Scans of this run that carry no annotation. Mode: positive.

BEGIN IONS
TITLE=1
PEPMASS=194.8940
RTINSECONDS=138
72.935 4
78.998 4
92.973 4
106.993 51
107.049 9
113.022 5
113.965 25
116.977 100
120.952 3
135.050 4
136.984 4
138.961 4
155.027 7
158.003 50
158.035 14
161.168 4
163.096 7
187.040 4
END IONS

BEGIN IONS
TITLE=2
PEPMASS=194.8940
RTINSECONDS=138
68.941 4
72.939 16
86.058 5
106.992 37
109.064 3
113.964 29
114.960 5
114.971 3
116.977 100
126.903 4
135.041 16
135.093 4
138.965 5
145.098 4
150.066 4
155.033 4
158.003 61
169.128 6
END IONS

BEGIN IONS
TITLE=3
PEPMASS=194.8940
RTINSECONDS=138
60.988 6
72.938 11
72.986 6
78.999 20
88.983 3
99.051 7
106.993 50
107.048 7
107.087 4
113.963 39
114.962 5
116.976 97
130.012 4
135.041 6
138.068 6
155.059 4
157.004 6
158.004 100
END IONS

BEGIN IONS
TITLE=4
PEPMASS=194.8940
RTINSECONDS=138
72.939 17
72.987 8
78.998 5
106.990 46
106.998 17
111.078 4
113.965 34
114.971 4
116.977 100
120.950 4
124.965 3
133.108 14
135.041 5
155.028 5
155.965 4
158.003 50
168.052 3
179.090 3
END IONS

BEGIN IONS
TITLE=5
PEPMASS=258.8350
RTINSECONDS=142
64.040 31
69.979 28
116.899 36
133.003 36
145.019 21
154.859 20
155.027 23
160.915 21
178.008 16
195.948 17
196.974 17
199.015 100
203.016 21
207.973 17
218.007 18
219.930 36
222.165 42
249.048 25
END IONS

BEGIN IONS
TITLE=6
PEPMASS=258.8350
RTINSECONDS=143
133.001 56
139.867 11
150.010 11
156.919 12
160.915 13
171.032 13
173.011 10
173.037 16
175.971 13
178.921 15
179.113 10
192.966 11
199.026 14
202.910 12
217.997 13
220.006 100
220.048 11
240.117 20
END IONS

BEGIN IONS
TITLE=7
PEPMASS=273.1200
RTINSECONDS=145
109.038 23
129.918 13
134.887 16
144.918 29
186.915 11
188.908 100
192.934 17
193.009 13
193.931 20
201.103 31
206.917 30
221.069 14
234.038 19
234.911 86
236.043 12
255.181 24
266.888 14
267.035 12
END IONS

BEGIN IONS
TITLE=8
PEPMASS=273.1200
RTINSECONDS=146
142.942 7
148.911 15
171.935 19
188.905 100
190.942 18
193.923 30
201.038 10
206.918 33
211.016 9
213.003 18
215.051 10
225.866 20
233.999 19
234.016 11
234.913 52
243.057 9
245.932 10
273.117 8
END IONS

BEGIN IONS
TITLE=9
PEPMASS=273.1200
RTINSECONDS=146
66.924 47
137.963 17
145.974 15
160.914 38
166.922 25
188.904 82
190.014 14
191.942 18
193.007 34
193.932 43
206.914 100
206.927 20
215.053 20
225.858 23
234.904 40
234.920 55
235.029 17
255.180 17
END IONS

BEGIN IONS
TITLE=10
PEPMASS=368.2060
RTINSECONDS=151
84.873 20
91.008 20
107.125 16
114.020 15
121.904 34
130.822 41
132.922 42
229.100 20
265.129 27
280.988 17
289.844 35
300.886 15
302.917 16
316.939 14
326.959 25
327.079 100
328.089 28
355.985 24
END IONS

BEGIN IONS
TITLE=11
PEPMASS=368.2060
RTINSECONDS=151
122.107 12
221.076 7
269.969 8
280.965 12
286.890 11
286.957 7
289.149 9
300.935 8
303.978 8
310.932 22
312.871 13
323.864 8
326.191 9
327.074 100
327.194 8
327.974 11
328.095 7
352.066 7
END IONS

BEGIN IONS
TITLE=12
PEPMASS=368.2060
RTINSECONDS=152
177.051 15
225.137 10
234.931 17
237.020 10
263.976 16
267.000 10
270.829 14
280.987 30
281.038 16
286.116 10
311.207 10
311.873 22
313.156 31
313.194 14
326.197 10
327.074 100
328.079 27
329.199 11
END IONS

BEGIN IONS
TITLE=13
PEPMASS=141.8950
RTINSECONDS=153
60.988 24
102.013 100
103.958 10
120.020 16
END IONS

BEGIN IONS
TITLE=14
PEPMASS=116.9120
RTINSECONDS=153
78.042 100
90.034 61
END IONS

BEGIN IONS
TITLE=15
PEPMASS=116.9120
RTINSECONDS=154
115.055 100
END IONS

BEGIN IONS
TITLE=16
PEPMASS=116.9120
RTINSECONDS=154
77.042 97
90.048 93
115.055 100
END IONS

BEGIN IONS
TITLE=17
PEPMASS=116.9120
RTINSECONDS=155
59.068 40
77.037 100
78.996 84
91.052 55
END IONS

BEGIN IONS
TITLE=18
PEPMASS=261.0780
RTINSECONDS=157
133.003 16
155.988 7
160.912 17
160.964 11
161.091 8
169.935 6
177.005 12
177.037 6
178.969 17
184.066 6
194.973 7
200.992 7
203.017 6
204.951 100
221.116 8
222.961 47
223.157 6
224.964 6
END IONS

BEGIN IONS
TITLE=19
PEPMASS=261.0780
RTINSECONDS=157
100.997 6
133.002 12
136.929 5
157.052 7
158.054 5
160.963 19
174.982 7
189.937 5
194.968 5
201.024 5
204.951 100
216.023 6
222.956 9
228.943 5
243.122 5
245.092 4
249.179 7
249.262 9
END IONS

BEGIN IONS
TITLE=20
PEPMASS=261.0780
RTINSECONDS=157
104.969 7
110.055 11
132.998 9
138.074 6
139.115 7
160.961 26
178.928 7
178.975 14
180.967 13
192.935 7
203.064 8
204.075 8
204.951 100
205.955 7
207.036 7
222.962 22
223.061 7
223.932 9
END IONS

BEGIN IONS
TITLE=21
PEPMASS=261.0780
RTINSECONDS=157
63.946 8
133.003 11
136.929 8
145.936 9
160.964 29
178.976 19
180.956 17
182.972 11
189.085 8
194.968 10
199.004 29
203.082 19
204.951 100
205.904 8
219.050 12
222.960 40
243.076 8
244.951 7
END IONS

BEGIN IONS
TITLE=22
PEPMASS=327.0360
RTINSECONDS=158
98.984 49
99.065 28
172.858 80
173.864 27
195.930 100
202.872 47
209.010 29
215.021 41
228.092 33
233.038 35
246.864 85
246.926 33
266.878 28
267.081 57
268.973 29
286.092 26
292.966 37
312.246 35
END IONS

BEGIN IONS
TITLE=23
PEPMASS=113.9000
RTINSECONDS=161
49.998 87
63.059 100
75.941 78
76.052 62
79.957 65
83.084 79
END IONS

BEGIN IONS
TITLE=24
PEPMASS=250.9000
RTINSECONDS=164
79.877 40
88.106 40
100.928 46
113.893 38
123.152 38
149.135 41
175.051 49
190.981 59
192.996 43
193.009 39
195.028 58
202.059 45
205.021 100
211.050 39
212.059 47
214.224 40
222.968 41
232.081 52
END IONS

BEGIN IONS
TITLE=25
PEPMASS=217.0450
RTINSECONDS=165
78.934 66
93.978 30
96.962 94
102.018 42
105.015 36
116.094 57
125.861 29
130.013 30
130.954 37
133.930 100
137.986 33
155.069 31
158.926 54
160.002 39
160.013 73
178.011 67
201.047 54
201.074 34
END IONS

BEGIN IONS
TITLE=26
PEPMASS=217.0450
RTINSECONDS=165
92.897 38
96.960 100
96.967 28
104.029 28
130.986 31
133.928 41
134.923 21
134.992 26
137.987 65
141.001 29
149.001 23
164.935 29
173.042 21
184.056 22
188.890 21
199.018 29
201.048 29
205.097 24
END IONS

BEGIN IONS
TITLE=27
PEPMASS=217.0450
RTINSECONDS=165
92.902 52
96.963 100
97.967 20
109.951 24
115.038 23
117.000 27
129.048 22
133.927 55
137.059 15
137.988 31
160.920 13
161.081 33
165.056 13
165.948 21
174.962 16
177.037 15
191.139 19
201.942 20
END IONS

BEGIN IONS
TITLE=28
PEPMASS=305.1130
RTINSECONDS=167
80.892 56
91.037 42
97.968 38
105.038 41
110.972 40
148.160 38
159.901 41
177.824 77
189.001 48
192.977 38
209.086 37
217.862 49
217.984 44
223.867 100
225.029 37
240.046 50
240.907 90
249.067 50
END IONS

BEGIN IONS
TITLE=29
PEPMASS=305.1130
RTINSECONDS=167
105.037 21
111.870 15
128.872 32
145.877 14
172.088 16
172.951 44
173.869 34
217.861 90
221.068 16
222.963 21
223.865 100
226.043 17
243.086 26
246.161 17
263.975 23
264.078 28
266.996 16
291.128 23
END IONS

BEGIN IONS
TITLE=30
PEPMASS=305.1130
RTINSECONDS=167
106.040 14
138.966 16
145.015 49
150.118 14
172.870 20
173.873 39
182.846 19
189.043 33
201.965 15
217.859 49
217.868 21
223.865 100
224.869 17
259.075 27
270.987 16
289.019 22
291.079 19
305.109 17
END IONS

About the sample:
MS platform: Xevo TQ MS
Study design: Pure cultures of the hyperparasitic fungus Lecanicillium psalliotae were grown on different solid substrates (oats, brown rice, white rice, coffee) to compare their metabolite profiles. Runs include blanks and a pooled QC.
Run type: blank
Project: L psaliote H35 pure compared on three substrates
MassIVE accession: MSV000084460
